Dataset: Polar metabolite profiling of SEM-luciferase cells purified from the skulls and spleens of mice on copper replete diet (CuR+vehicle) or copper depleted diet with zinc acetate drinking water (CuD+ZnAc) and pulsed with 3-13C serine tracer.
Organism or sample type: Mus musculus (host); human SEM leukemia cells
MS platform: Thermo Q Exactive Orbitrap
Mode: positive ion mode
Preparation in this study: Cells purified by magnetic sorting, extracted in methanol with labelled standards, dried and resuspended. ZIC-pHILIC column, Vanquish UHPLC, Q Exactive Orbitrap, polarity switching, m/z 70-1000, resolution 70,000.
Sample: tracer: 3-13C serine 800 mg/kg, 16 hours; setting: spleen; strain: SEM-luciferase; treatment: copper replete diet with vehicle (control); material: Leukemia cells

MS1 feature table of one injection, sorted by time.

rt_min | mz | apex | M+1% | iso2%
6.57 | 342.087 | 2.2e5 | - | -
6.57 | 359.238 | 1.4e5 | - | -
6.57 | 370.313 | 1.4e5 | - | -
6.57 | 632.936 | 1.3e5 | - | -
6.57 | 709.458 | 1.2e5 | - | -
6.57 | 283.123 | 1.0e5 | - | -
6.57 | 769.527 | 1.0e5 | - | -
6.59 | 438.196 | 3.2e5 | - | -
6.59 | 347.043 | 1.6e5 | - | -
6.59 | 324.203 | 1.2e5 | - | -
6.59 | 720.558 | 1.1e5 | - | -
6.61 | 456.891 | 2.0e5 | - | -
6.61 | 250.172 | 1.0e5 | - | -
6.63 | 213.121 | 5.7e5 | - | -
6.63 | 407.089 | 3.5e5 | - | -
6.63 | 345.065 | 3.0e5 | - | -
6.63 | 597.937 | 2.0e5 | - | -
6.63 | 244.073 | 1.7e5 | - | -
6.65 | 101.071 | 1.2e6 | - | -
6.65 | 112.087 | 1.2e6 | - | -
6.65 | 73.076 | 1.1e6 | - | -
6.65 | 97.076 | 7.3e5 | - | -
6.65 | 249.102 | 3.9e5 | - | -
6.65 | 101.107 | 2.0e5 | - | -
6.65 | 156.029 | 1.5e5 | - | -
6.65 | 790.592 | 1.2e5 | - | -
6.67 | 428.059 | 4.6e5 | - | -
6.67 | 410.051 | 3.6e5 | - | -
6.67 | 118.081 | 2.0e5 | - | -
6.67 | 197.089 | 1.8e5 | - | -
6.67 | 424.341 | 1.4e5 | - | -
6.67 | 106.086 | 1.3e5 | - | -
6.67 | 382.323 | 1.3e5 | - | -
6.69 | 722.477 | 9.3e5 | - | -
6.69 | 214.069 | 4.3e5 | - | -
6.69 | 302.232 | 4.2e5 | - | -
6.69 | 236.994 | 3.3e5 | - | -
6.69 | 708.482 | 2.8e5 | - | -
6.69 | 247.123 | 2.6e5 | - | -
6.69 | 244.123 | 2.1e5 | - | -
6.69 | 232.077 | 1.9e5 | - | -
6.69 | 71.939 | 1.8e5 | - | -
6.69 | 366.281 | 1.6e5 | - | -
6.69 | 280.153 | 1.5e5 | - | -
6.69 | 432.363 | 1.3e5 | - | -
6.69 | 71.938 | 1.3e5 | - | -
6.69 | 248.143 | 1.1e5 | - | -
6.69 | 324.276 | 1.1e5 | - | -
6.71 | 277.080 | 2.8e5 | - | -
6.71 | 809.557 | 1.2e5 | - | -
6.73 | 75.055 | 3.8e5 | - | -
6.73 | 350.289 | 1.3e5 | - | -
6.75 | 140.081 | 9.2e5 | - | -
6.75 | 165.087 | 5.0e5 | - | -
6.75 | 151.097 | 5.0e5 | - | -
6.75 | 115.086 | 4.9e5 | - | -
6.75 | 113.071 | 4.5e5 | - | -
6.75 | 166.097 | 3.5e5 | - | -
6.75 | 147.022 | 3.3e5 | - | -
6.75 | 117.067 | 2.4e5 | - | -
6.75 | 118.090 | 2.3e5 | - | -
6.75 | 87.091 | 2.2e5 | - | -
6.75 | 220.115 | 2.2e5 | - | -
6.75 | 126.066 | 1.8e5 | - | -
6.75 | 129.102 | 1.8e5 | - | -
6.75 | 114.066 | 1.6e5 | - | -
6.75 | 115.050 | 1.6e5 | - | -
6.75 | 216.084 | 1.2e5 | - | -
6.77 | 122.071 | 5.4e5 | - | -
6.77 | 256.169 | 1.7e5 | - | -
6.77 | 188.034 | 1.6e5 | - | -
6.77 | 206.101 | 1.5e5 | - | -
6.77 | 151.029 | 1.1e5 | - | -
6.78 | 472.311 | 1.7e5 | - | -
6.80 | 162.075 | 4.4e5 | - | -
6.80 | 172.066 | 3.5e5 | - | -
6.80 | 186.075 | 3.2e5 | - | -
6.80 | 203.102 | 2.4e5 | - | -
6.80 | 200.183 | 1.3e5 | - | -
6.80 | 356.263 | 1.3e5 | - | -
6.82 | 85.076 | 6.9e5 | - | -
6.82 | 252.102 | 6.6e5 | - | -
6.82 | 366.121 | 3.1e5 | - | -
6.82 | 149.026 | 2.9e5 | - | -
6.82 | 832.082 | 2.9e5 | - | -
6.82 | 251.179 | 2.1e5 | - | -
6.82 | 344.074 | 1.9e5 | - | -
6.82 | 489.361 | 1.2e5 | - | -
6.84 | 321.991 | 1.5e5 | - | -
6.86 | 204.085 | 7.0e5 | - | -
6.86 | 198.148 | 3.1e5 | - | -
6.86 | 224.110 | 2.3e5 | - | -
6.86 | 175.147 | 1.7e5 | - | -
6.86 | 118.090 | 1.4e5 | - | -
6.86 | 214.226 | 1.3e5 | - | -
6.88 | 300.983 | 1.1e6 | 15 | 13
6.88 | 362.953 | 4.8e5 | - | -
6.88 | 350.105 | 4.7e5 | - | -
6.88 | 296.995 | 4.2e5 | - | -
6.88 | 538.027 | 3.1e5 | - | -
6.88 | 416.532 | 2.3e5 | - | -
6.88 | 155.010 | 2.2e5 | - | -
6.88 | 687.948 | 2.1e5 | - | -
6.88 | 216.193 | 1.9e5 | - | -
6.88 | 686.961 | 1.7e5 | - | -
6.88 | 218.984 | 1.5e5 | - | -
6.88 | 386.143 | 1.4e5 | - | -
6.88 | 112.095 | 1.4e5 | - | -
6.88 | 560.009 | 1.3e5 | - | -
6.90 | 98.984 | 9.7e5 | - | -
6.90 | 140.010 | 6.0e5 | - | -
6.90 | 293.004 | 4.6e5 | - | -
6.90 | 305.099 | 4.6e5 | - | -
6.90 | 401.092 | 3.4e5 | - | -
6.90 | 229.953 | 3.0e5 | - | -
6.90 | 609.974 | 2.6e5 | - | -
6.90 | 272.992 | 2.4e5 | - | -
6.90 | 365.089 | 2.2e5 | - | -
6.90 | 246.175 | 2.0e5 | - | -
6.90 | 155.106 | 1.6e5 | - | -
6.90 | 306.118 | 1.5e5 | - | -
6.90 | 242.170 | 1.5e5 | - | -
6.90 | 752.527 | 1.4e5 | - | -
6.90 | 228.228 | 1.3e5 | - | -
6.90 | 438.075 | 1.3e5 | - | -
6.90 | 216.156 | 1.3e5 | - | -
6.90 | 185.055 | 1.2e5 | - | -
6.90 | 640.977 | 1.2e5 | - | -
6.90 | 403.063 | 1.2e5 | - | -
6.90 | 140.070 | 1.2e5 | - | -
6.92 | 285.004 | 9.2e5 | - | -
6.92 | 565.022 | 5.3e5 | - | -
6.92 | 515.057 | 3.0e5 | - | -
6.92 | 224.974 | 2.6e5 | - | -
6.92 | 472.211 | 1.8e5 | - | -
6.92 | 428.106 | 1.7e5 | - | -
6.92 | 106.086 | 1.6e5 | - | -
6.92 | 714.945 | 1.5e5 | - | -
6.92 | 136.112 | 1.4e5 | - | -
6.92 | 203.061 | 1.3e5 | - | -
6.94 | 73.076 | 1.2e6 | - | -
6.94 | 291.012 | 8.5e5 | - | -
6.94 | 362.104 | 5.4e5 | - | -
6.94 | 304.990 | 4.0e5 | - | -
6.94 | 211.017 | 2.4e5 | - | -
6.94 | 211.945 | 2.4e5 | - | -
6.94 | 298.991 | 2.3e5 | - | -
6.94 | 636.969 | 2.0e5 | - | -
6.94 | 366.957 | 2.0e5 | - | -
6.94 | 343.243 | 1.7e5 | - | -
6.94 | 370.149 | 1.7e5 | - | -
6.94 | 306.984 | 1.7e5 | - | -
6.94 | 84.044 | 1.4e5 | - | -
6.94 | 537.038 | 1.3e5 | - | -
6.94 | 399.373 | 1.2e5 | - | -
6.94 | 199.143 | 1.1e5 | - | -
6.96 | 181.008 | 1.0e6 | - | -
6.96 | 222.094 | 9.8e5 | - | -
6.96 | 229.195 | 5.5e5 | - | -
6.96 | 384.131 | 4.8e5 | - | -
6.96 | 320.997 | 2.6e5 | - | -
6.96 | 210.195 | 2.3e5 | - | -
6.96 | 334.020 | 1.7e5 | - | -
6.96 | 406.999 | 1.4e5 | - | -
6.96 | 247.041 | 1.4e5 | - | -
6.96 | 234.144 | 1.3e5 | - | -
6.96 | 366.282 | 1.2e5 | - | -
6.98 | 649.431 | 7.5e5 | - | -
6.98 | 428.360 | 6.1e5 | - | -
6.98 | 332.025 | 5.2e5 | - | -
6.98 | 138.091 | 2.8e5 | - | -
6.98 | 247.065 | 1.8e5 | - | -
6.98 | 150.127 | 1.7e5 | - | -
6.98 | 340.971 | 1.6e5 | - | -
6.98 | 280.093 | 1.5e5 | - | -
6.98 | 319.011 | 1.3e5 | - | -
6.98 | 186.148 | 1.1e5 | - | -
7.00 | 406.110 | 9.3e5 | 17 | -
7.00 | 131.162 | 6.0e5 | - | -
7.00 | 196.982 | 1.3e5 | - | -
7.00 | 142.086 | 1.3e5 | - | -
7.01 | 209.001 | 1.1e6 | - | -
7.01 | 220.115 | 1.9e5 | - | -
7.01 | 123.084 | 1.5e5 | - | -
7.01 | 163.132 | 1.1e5 | - | -
7.01 | 382.323 | 1.1e5 | - | -
7.03 | 431.359 | 4.9e5 | - | -
7.03 | 271.035 | 4.0e5 | - | -
7.03 | 138.054 | 3.2e5 | - | -
7.03 | 230.171 | 1.6e5 | - | -
7.03 | 442.178 | 1.5e5 | - | -
7.03 | 489.332 | 1.5e5 | - | -
7.03 | 650.434 | 1.4e5 | - | -
7.03 | 174.127 | 1.3e5 | - | -
7.03 | 126.054 | 1.2e5 | - | -
7.05 | 296.120 | 1.2e6 | - | -
7.05 | 354.067 | 7.2e5 | - | -
7.05 | 382.059 | 6.8e5 | - | -
7.05 | 445.357 | 6.7e5 | - | -
7.05 | 164.066 | 5.1e5 | - | -
